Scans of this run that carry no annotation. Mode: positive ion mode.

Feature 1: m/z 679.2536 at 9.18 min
s (above 20% of base peak): m/z 337.1036, 365.1354, 366.1413
m (5-20%): m/z 97.1031, 125.9627, 137.1118, 137.8369, 173.1528, 181.1227, 184.8858, 213.1492, 233.9211, 269.7117, 283.2652, 284.2614, 289.2379, 298.7361, 307.1806, 325.2829, 328.0862, 337.0535, 338.1109, 364.1266, 367.1574, 367.6791, 383.1386, 439.2061, 443.8450, 463.8379, 495.2713, 568.4344, 570.3275, 663.4537, 664.4612, 669.0071, 676.6021

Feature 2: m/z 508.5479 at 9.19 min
s (above 20% of base peak): m/z 105.0339, 163.0759, 309.2787, 508.5427
m (5-20%): m/z 93.0627, 94.0165, 106.0407, 107.0834, 121.1009, 130.9998, 149.1341, 164.0810, 179.1718, 207.0924, 234.1918, 236.2289, 238.2533, 251.2269, 262.2693, 264.2741, 268.2637, 269.2411, 270.2442, 271.1243, 280.2627, 284.2961, 303.2275, 310.2859, 311.2733, 326.3345, 332.9592, 340.3763, 341.3565, 396.2251, 447.4171, 465.3779

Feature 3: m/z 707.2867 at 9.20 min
s (above 20% of base peak): m/z 365.1371, 366.1404
m (5-20%): m/z 269.2450, 283.2734, 367.1372, 663.4642
w (below 5%): m/z 123.1136, 137.0979, 141.1198, 164.0824, 197.1186, 215.1628, 233.1827, 243.0974, 243.1739, 255.2464, 261.1243, 263.1170, 267.2348, 277.1722, 290.1687, 293.1060, 295.1862, 365.8704, 391.1870, 441.1598, 486.3168, 573.3708, 585.8603, 641.4625, 660.2262, 676.5010, 697.0103, 705.0336, 705.1761, 705.6116

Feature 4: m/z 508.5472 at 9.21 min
s (above 20% of base peak): m/z 163.0752, 309.2833, 508.5432
m (5-20%): m/z 95.0868, 105.0341, 107.0814, 111.0831, 112.0808, 116.0497, 117.1082, 141.0891, 157.1254, 164.0761, 186.1913, 208.1738, 224.1685, 237.2447, 256.2631, 257.2572, 257.2795, 267.2032, 269.2393, 272.9051, 284.2939, 310.2823, 312.3376, 337.1070, 338.3471, 365.1367, 377.3270, 412.0984, 465.3638, 492.4369, 505.3460, 505.3793, 506.3451

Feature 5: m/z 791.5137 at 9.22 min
s (above 20% of base peak): m/z 365.1346, 366.1400, 449.3605, 450.3605
m (5-20%): m/z 95.0858, 159.1107, 364.0737, 788.5351
w (below 5%): m/z 101.0606, 140.1507, 184.8886, 192.9451, 205.1240, 291.2130, 309.2747, 312.9826, 321.1613, 343.2181, 347.2859, 358.3334, 371.2376, 381.2655, 420.8675, 427.3708, 447.7076, 451.3708, 569.3358, 675.4000, 697.9504, 759.5537, 787.5861, 788.3341, 788.6696, 789.5293, 789.5963, 789.6570

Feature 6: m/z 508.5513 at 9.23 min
s (above 20% of base peak): m/z 508.5452
m (5-20%): m/z 91.0557, 105.0337, 111.1188, 116.1098, 130.1274, 158.1540, 163.0713, 177.1124, 191.1045, 256.2628, 284.2951, 285.1775, 285.3051, 300.2951, 309.2795, 311.2928, 366.1406, 415.3583, 421.1327, 479.3786, 505.3918, 506.4179
w (below 5%): m/z 142.9393, 197.0070, 207.1395, 251.2460, 425.4610, 449.3565, 465.3610

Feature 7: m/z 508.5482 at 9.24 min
s (above 20% of base peak): m/z 508.5428
m (5-20%): m/z 116.0819, 133.0847, 256.2653, 284.2967, 336.7726, 470.3141, 506.3852
w (below 5%): m/z 105.1152, 135.1169, 197.1940, 227.2095, 252.9034, 257.2892, 271.1661, 279.2684, 283.1769, 284.8150, 285.2917, 295.2273, 300.3020, 309.2804, 324.8923, 337.1127, 387.3111, 396.4232, 469.3196, 492.4778, 493.4907

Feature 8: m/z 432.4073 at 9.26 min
s (above 20% of base peak): m/z 297.2770
m (5-20%): m/z 146.1263, 163.1313, 260.9220, 264.2278, 297.3597, 298.2792, 299.2775, 311.2833, 331.1730, 360.3387, 360.9202, 365.1393, 367.1344, 415.3778, 416.3887, 417.3952, 430.3512

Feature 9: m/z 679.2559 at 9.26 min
s (above 20% of base peak): m/z 337.1046, 365.1354, 366.1382, 663.4534
m (5-20%): m/z 130.0957, 142.1090, 179.1054, 199.1815, 201.0239, 241.1967, 243.1709, 268.2346, 269.2557, 281.2491, 283.2624, 285.2716, 297.2829, 307.2610, 308.1050, 327.0837, 333.2098, 338.1061, 339.1054, 351.2287, 367.1348, 367.1915, 383.1385, 385.2516, 404.8768, 478.8303, 496.0472, 511.3987, 531.4118, 664.4611, 672.5867, 676.5984

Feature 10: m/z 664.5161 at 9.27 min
s (above 20% of base peak): m/z 117.0900, 664.5081
m (5-20%): m/z 115.1115, 231.1905, 233.1737, 269.2499, 269.7428, 299.2451, 325.1997, 357.2765, 365.1364, 444.3397, 473.3655, 495.2610, 655.9846, 656.0893, 656.4997, 656.9881, 660.9673, 661.4661, 661.4908, 661.8230, 662.1730, 662.4695, 662.5836
w (below 5%): m/z 298.7358

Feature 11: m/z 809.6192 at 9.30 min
s (above 20% of base peak): m/z 173.1509, 499.3371, 809.6091
m (5-20%): m/z 101.0615, 109.0991, 115.1107, 117.0910, 203.0872, 231.1980, 255.2679, 281.2465, 283.2654, 298.7381, 301.2228, 309.1442, 337.1062, 338.0986, 365.1415, 367.2677, 427.2964, 447.2703, 452.1786, 500.3415, 621.4221, 761.5115, 773.5528, 801.9253, 803.0688, 806.5688, 806.6675, 806.8909, 807.6646, 807.7119, 808.0973

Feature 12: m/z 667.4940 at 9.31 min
s (above 20% of base peak): m/z 655.9916, 664.5081, 665.0111, 665.5126, 667.4880
m (5-20%): m/z 115.1108, 117.0919, 173.1532, 231.1966, 298.7418, 656.4953, 656.9962, 658.4766, 658.9793
w (below 5%): m/z 233.1742, 241.1984, 289.2375, 299.2453, 307.2333, 328.2616, 330.2331, 370.2597, 405.3219, 437.3430, 499.3246, 657.4914, 659.4753, 664.4203, 664.8136

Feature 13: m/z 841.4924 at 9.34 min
s (above 20% of base peak): m/z 365.1355, 366.1407, 499.3375, 500.3450
m (5-20%): m/z 107.9702, 115.0815, 185.1024, 241.0857, 275.8928, 323.1459, 357.7655, 364.2106, 367.1436, 449.2913, 453.8505, 498.9525, 501.3338, 525.3522, 526.3760, 661.4741, 672.4427, 714.9686, 795.5363, 803.3961, 837.5594, 838.0860, 838.6808, 839.6075, 839.6640

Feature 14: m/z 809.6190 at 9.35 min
s (above 20% of base peak): m/z 173.1531, 281.2493, 337.1091, 499.3372, 809.6172
m (5-20%): m/z 90.0435, 115.1109, 117.0893, 134.9991, 159.1420, 175.1331, 203.1751, 231.1529, 231.1966, 282.2511, 283.2586, 284.2671, 289.2416, 307.2785, 311.2103, 365.1507, 371.2377, 387.2704, 407.3155, 408.3050, 428.3040, 500.3413, 501.8702, 676.4962, 686.0822, 759.9869, 795.5640, 804.1004, 806.6591, 807.6170, 807.6799

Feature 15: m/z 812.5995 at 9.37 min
s (above 20% of base peak): m/z 809.6106, 810.1141, 810.6154, 812.5891
m (5-20%): m/z 115.1098, 117.0940, 173.1548, 175.1386, 231.1968, 233.1726, 283.2617, 289.2383, 298.7362, 347.2781, 499.3370, 643.4230, 810.4220, 810.4616
w (below 5%): m/z 115.0751, 176.1347, 270.7186, 284.2641, 301.2296, 349.2081, 369.2592, 475.2690, 487.3348, 500.3482, 538.4388, 749.5365, 790.7757, 810.2748, 810.7101

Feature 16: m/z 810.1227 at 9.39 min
s (above 20% of base peak): m/z 115.1105, 283.2645, 810.1130
m (5-20%): m/z 117.0907, 125.1362, 137.1050, 173.1530, 174.1590, 175.1354, 233.1725, 281.2469, 347.2787, 365.1374, 369.2619, 408.2969, 485.3705, 499.3264, 632.4550, 801.5989, 806.6717, 807.6797
w (below 5%): m/z 89.0612, 203.1694, 247.1967, 298.7398, 305.2289, 329.1895, 375.2483, 577.4302, 621.4003, 795.5389, 802.1479, 807.5714, 808.0239, 808.5441

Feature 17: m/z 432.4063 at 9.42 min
s (above 20% of base peak): m/z 297.2780
m (5-20%): m/z 129.0929, 161.1311, 183.2134, 186.9219, 223.1546, 233.1160, 271.2652, 283.2667, 297.1082, 297.9977, 298.2808, 299.2898, 337.3166, 345.2435, 365.1380, 390.3694, 400.2887, 406.3545, 429.3127
w (below 5%): m/z 415.3714

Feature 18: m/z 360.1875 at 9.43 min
s (above 20% of base peak): m/z 105.0335, 163.0751
m (5-20%): m/z 164.0791
w (below 5%): m/z 106.0377, 109.0970, 111.0894, 135.0036, 162.9154, 165.0789, 192.9395, 221.1164, 222.1843, 227.2005, 317.1756, 331.1694

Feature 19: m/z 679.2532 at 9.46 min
s (above 20% of base peak): m/z 337.1042, 365.1359, 366.1399
m (5-20%): m/z 233.1769, 338.1093, 361.2511, 384.1452, 439.2031, 663.4563, 676.5958
w (below 5%): m/z 121.1032, 125.0629, 133.0883, 205.1127, 214.1492, 226.9580, 241.2154, 250.2040, 255.2204, 255.2426, 269.2453, 270.7122, 276.8978, 283.2720, 293.2152, 298.7364, 301.2126, 302.7053, 309.2755, 364.7496, 365.0345, 367.1378, 377.2772, 504.3189, 676.8275, 677.4213

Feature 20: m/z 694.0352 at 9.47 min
s (above 20% of base peak): m/z 255.2321, 694.0339
m (5-20%): m/z 108.0838, 117.0907, 123.1115, 123.9424, 141.1649, 167.1096, 173.1513, 183.2135, 232.2032, 243.1742, 256.2362, 279.2287, 298.7540, 341.2614, 347.2773, 371.2355, 374.2053, 537.8580, 607.4739, 633.4708, 658.5521, 673.5156, 685.0266, 685.5082, 686.0200, 686.5200, 687.7762, 690.1666, 691.5215, 691.6182, 692.0190, 692.5226

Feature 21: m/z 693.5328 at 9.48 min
s (above 20% of base peak): m/z 255.2343, 693.5306
m (5-20%): m/z 115.1133, 117.0891, 151.1468, 161.1035, 173.1579, 215.1398, 231.1742, 256.2358, 270.2381, 283.2487, 287.8974, 297.2711, 326.1519, 337.0995, 353.0833, 357.2731, 361.2757, 381.1031, 685.0242, 685.5234, 686.0041, 687.4759, 690.6149, 690.8042, 691.0347, 691.4573, 692.0107
w (below 5%): m/z 675.5350

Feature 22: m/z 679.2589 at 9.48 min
s (above 20% of base peak): m/z 337.1056, 365.1354, 366.1424
m (5-20%): m/z 283.2704, 338.1052, 367.1341, 439.2015, 663.4595
w (below 5%): m/z 109.1033, 113.0598, 127.1036, 173.1509, 197.1105, 207.0796, 217.0866, 261.1824, 290.7249, 292.2253, 301.7236, 323.9793, 328.0759, 330.2476, 336.7657, 337.8832, 339.1490, 340.9090, 347.2900, 356.7921, 395.2368, 422.2928, 511.2417, 529.3835, 643.5449, 660.5693, 665.4719, 677.5198

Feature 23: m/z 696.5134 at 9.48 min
s (above 20% of base peak): m/z 117.0940, 173.1532, 233.1749, 255.2301, 685.0197, 693.5280, 694.0294, 694.5350, 696.5157
m (5-20%): m/z 115.1121, 116.0820, 173.1341, 175.1295, 214.1551, 223.1280, 227.1678, 283.2670, 321.2507, 356.7809, 381.1124, 525.8256, 677.4848, 685.5164, 686.0128, 692.6062, 693.4072, 694.8375

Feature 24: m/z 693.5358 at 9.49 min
s (above 20% of base peak): m/z 693.5320
m (5-20%): m/z 115.1116, 117.0920, 255.2314, 282.2505, 685.0187, 685.5061, 691.5191
w (below 5%): m/z 123.9402, 173.1519, 231.1952, 299.2430, 309.2797, 351.2177, 371.2362, 381.1097, 394.8178, 486.3524, 603.3983, 664.0899, 677.5623, 686.0195, 688.0006, 692.0275

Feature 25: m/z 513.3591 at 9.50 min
s (above 20% of base peak): m/z 513.3537
m (5-20%): m/z 133.0012, 235.2095, 260.9382, 283.1833, 283.9769, 288.2854, 299.9302, 319.8800, 510.4012
w (below 5%): m/z 120.0813, 133.0883, 195.1306, 291.0673, 310.2765, 335.1911, 459.2803, 495.3803, 511.3944

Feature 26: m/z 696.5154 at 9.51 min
s (above 20% of base peak): m/z 693.5291, 694.0314, 694.5356, 696.5097
m (5-20%): m/z 115.1135, 117.0918, 173.1527, 231.1951, 685.0175, 685.5109
w (below 5%): m/z 175.1291, 214.1563, 255.2308, 256.2344, 269.7171, 289.2390, 291.2054, 298.7433, 309.2769, 327.7739, 347.2775, 405.3191, 505.3326, 663.0187, 686.5061, 687.9975, 692.5212, 693.0098, 693.4066, 693.4447, 693.9153

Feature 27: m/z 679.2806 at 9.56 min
s (above 20% of base peak): m/z 337.1018, 338.1028, 365.1358
m (5-20%): m/z 117.0870, 173.1552, 214.1533, 215.1600, 219.1302, 231.2012, 357.2803, 366.1374, 367.1433, 526.8333, 663.4492, 664.4568, 676.6140, 677.4750, 677.5746
w (below 5%): m/z 84.0722, 105.0704, 137.1329, 175.1369, 241.1998, 255.2425, 269.2386, 269.2614, 270.7055, 272.2003, 360.2556, 365.2812, 413.3952, 430.2980, 430.8963, 446.3287, 465.3339, 572.2004

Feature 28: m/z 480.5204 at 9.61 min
s (above 20% of base peak): m/z 107.0795, 112.0864, 113.0852, 141.1140, 142.1210, 144.1359, 151.8664, 153.0916, 159.9622, 195.1029, 218.1954, 256.2603, 285.2719, 286.8054, 297.0712, 300.0681, 316.2170, 337.1065, 349.2716, 435.3700, 463.3634, 465.2829, 468.2987, 471.8813, 478.4740

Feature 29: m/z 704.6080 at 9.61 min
s (above 20% of base peak): m/z 365.1371, 704.6012
m (5-20%): m/z 281.2526, 309.2825, 337.1025, 337.2366, 366.1370
w (below 5%): m/z 105.0359, 116.0778, 119.0833, 141.1122, 165.0826, 173.1495, 222.0927, 256.2265, 269.2454, 270.2120, 272.1997, 282.2489, 301.7258, 307.2682, 310.2754, 311.2861, 312.2833, 331.2385, 367.1475, 401.2485, 480.3853, 487.3134, 607.4741, 638.7870, 663.4550, 696.8433, 700.5435, 701.5093, 701.9651

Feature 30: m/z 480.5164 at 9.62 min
s (above 20% of base peak): m/z 141.1145, 480.5135
m (5-20%): m/z 112.0852, 223.0658, 256.2631, 295.0877
w (below 5%): m/z 116.1057, 134.0859, 140.9784, 172.1701, 227.0211, 227.1889, 228.2310, 239.1632, 286.2737, 435.3803, 461.3754, 463.3721, 478.3579, 478.4385

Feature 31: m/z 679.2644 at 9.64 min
s (above 20% of base peak): m/z 337.1068, 365.1354, 366.1397
m (5-20%): m/z 117.0895, 338.1052, 367.1440, 663.4628
w (below 5%): m/z 115.1115, 119.0877, 125.1007, 145.0876, 175.0151, 175.1316, 212.1868, 234.1375, 234.1818, 243.1774, 270.2251, 273.1289, 283.2659, 328.2705, 339.1174, 341.9121, 359.2377, 363.2134, 383.1410, 439.2018, 441.2064, 446.3082, 510.9047, 520.8948, 568.9570, 675.4557, 675.9933, 676.5886, 676.9055

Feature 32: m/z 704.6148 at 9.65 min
s (above 20% of base peak): m/z 365.1340, 366.1387, 704.6043
m (5-20%): m/z 93.0667, 105.0329, 109.0992, 115.0816, 115.1127, 125.1346, 151.1151, 163.0748, 173.1542, 213.1786, 214.1639, 217.1980, 243.1774, 253.2134, 270.7222, 281.2428, 301.2176, 308.2729, 309.2821, 310.2822, 363.3044, 365.0753, 367.1347, 425.8471, 461.2856, 463.9971, 481.3621, 549.4021, 550.8852, 560.3811, 589.9158, 661.4335, 667.0142

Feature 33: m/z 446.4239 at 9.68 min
s (above 20% of base peak): m/z 311.2935, 312.2973
m (5-20%): m/z 163.1309, 313.2959, 429.3917
w (below 5%): m/z 107.0732, 107.9670, 138.1103, 140.9971, 145.1210, 163.1449, 226.9557, 243.1431, 261.1180, 267.2646, 293.8863, 299.2796, 310.2836, 311.2501, 365.1180, 381.3045, 399.0764, 413.3145, 430.3987, 433.2122, 443.2885, 444.2351, 444.2991

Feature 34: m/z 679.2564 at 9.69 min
s (above 20% of base peak): m/z 337.1052, 365.1350
m (5-20%): m/z 255.2340, 283.2654, 338.1071, 366.1372, 377.2256, 663.4601, 664.4540, 676.5615, 677.6024
w (below 5%): m/z 117.0910, 145.1090, 177.0860, 233.1741, 239.2029, 243.1028, 243.9488, 245.2342, 261.2177, 262.2470, 281.2421, 283.9533, 284.2650, 323.1601, 327.0813, 339.1153, 340.1016, 355.2762, 366.2092, 367.1451, 437.2306, 468.3909, 591.4860, 675.6054, 677.0207

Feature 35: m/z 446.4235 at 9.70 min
s (above 20% of base peak): m/z 311.2943, 312.2972
m (5-20%): m/z 163.1317, 313.2957, 365.1218, 429.3864, 430.3883, 433.2094, 443.3346
w (below 5%): m/z 107.0835, 107.9681, 145.1204, 146.1071, 149.0226, 155.0710, 212.8534, 221.1364, 242.9261, 267.2619, 289.1233, 309.2685, 324.1224, 362.8873, 389.1959, 395.0983, 429.4571, 444.3193

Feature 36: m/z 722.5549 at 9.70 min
s (above 20% of base peak): m/z 173.1528, 281.2474, 283.2602, 718.6146, 719.6144, 720.2098, 720.5419, 720.6276, 722.5514
m (5-20%): m/z 117.0904, 221.1512, 232.1759, 233.1828, 282.2493, 291.2097, 300.2574, 366.1180, 381.1104, 382.1125, 427.3130, 519.3661, 612.2319, 714.0280, 715.0322, 717.5281, 719.5129, 719.8586, 720.1564, 720.4806, 720.8876

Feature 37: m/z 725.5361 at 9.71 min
s (above 20% of base peak): m/z 173.1541, 722.5469, 723.0511, 723.5593, 725.5279
m (5-20%): m/z 115.1141, 175.1345, 215.1397, 269.7265, 283.2627, 291.2301, 300.8572, 309.2860, 311.7106, 329.2004, 336.7582, 366.1294, 367.2755, 371.2378, 413.9131, 472.8793, 645.0436, 684.0994, 685.4343, 710.1224, 714.5408, 715.0482, 719.1749, 719.5002, 721.6268, 721.8755, 722.4644, 723.1904, 723.2398

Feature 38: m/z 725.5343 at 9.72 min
s (above 20% of base peak): m/z 722.5500, 723.0501, 723.5630, 725.5306
m (5-20%): m/z 115.1127, 117.0886, 145.1234, 173.1536, 177.1126, 231.1936, 283.2610, 327.7590, 330.7356, 371.2379, 661.4763, 721.6589, 721.8704
w (below 5%): m/z 116.1184, 118.0959, 157.1218, 241.2061, 323.2961, 335.7811, 668.4115, 714.5433, 716.5083, 721.5095, 722.1590

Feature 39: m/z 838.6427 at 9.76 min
s (above 20% of base peak): m/z 115.1095, 117.0907, 269.2494, 270.2502, 838.6356
m (5-20%): m/z 115.0710, 123.1226, 173.1516, 185.1350, 209.0271, 227.2219, 241.2094, 255.2377, 266.2489, 275.1966, 301.2232, 309.2806, 327.2195, 355.0705, 394.2612, 432.0947, 471.3072, 501.4077, 527.3591, 662.5029, 679.4015, 728.0117, 784.1146, 830.1307, 830.6257, 835.7281, 836.9185

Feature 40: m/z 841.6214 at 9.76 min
s (above 20% of base peak): m/z 838.6359, 839.1397, 839.6278, 841.6149
m (5-20%): m/z 115.1117, 137.0958, 173.1544, 174.1587, 195.1641, 227.2029, 228.2032, 231.1919, 233.1752, 241.2105, 242.2187, 255.2238, 266.9372, 269.2474, 270.2529, 291.2268, 367.1615, 371.2420, 394.1862, 415.3346, 475.8117, 521.3262, 527.3636, 579.5352, 691.5312, 824.6822, 837.7125, 837.9312, 838.8812, 839.8260

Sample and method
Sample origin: Homo sapiens
Instrument: maXis
Preparation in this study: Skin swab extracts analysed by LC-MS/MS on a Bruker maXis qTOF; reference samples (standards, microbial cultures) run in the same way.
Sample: material: skin swab
Project: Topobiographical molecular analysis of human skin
